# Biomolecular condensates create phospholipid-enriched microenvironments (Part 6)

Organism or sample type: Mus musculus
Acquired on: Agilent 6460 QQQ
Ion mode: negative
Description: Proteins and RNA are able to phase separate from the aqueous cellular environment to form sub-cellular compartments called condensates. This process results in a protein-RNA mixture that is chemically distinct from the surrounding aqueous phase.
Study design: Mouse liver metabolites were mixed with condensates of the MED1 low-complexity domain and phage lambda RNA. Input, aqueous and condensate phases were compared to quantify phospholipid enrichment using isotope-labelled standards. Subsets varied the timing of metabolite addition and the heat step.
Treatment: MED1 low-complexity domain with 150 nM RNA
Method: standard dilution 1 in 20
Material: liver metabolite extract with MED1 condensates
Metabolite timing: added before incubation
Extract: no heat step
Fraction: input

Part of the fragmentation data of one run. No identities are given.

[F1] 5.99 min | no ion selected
strong (>30%): 255.200

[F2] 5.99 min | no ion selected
strong (>30%): 255.200

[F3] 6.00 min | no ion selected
strong (>30%): 255.200

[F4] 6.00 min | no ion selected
strong (>30%): 288.290

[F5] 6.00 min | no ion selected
strong (>30%): 241.200

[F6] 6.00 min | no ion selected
strong (>30%): 241.000

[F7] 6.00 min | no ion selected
strong (>30%): 255.200

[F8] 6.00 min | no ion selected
strong (>30%): 255.200

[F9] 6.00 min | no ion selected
strong (>30%): 255.200

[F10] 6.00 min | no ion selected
strong (>30%): 255.200

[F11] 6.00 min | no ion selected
strong (>30%): 288.290

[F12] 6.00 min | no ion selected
strong (>30%): 241.200
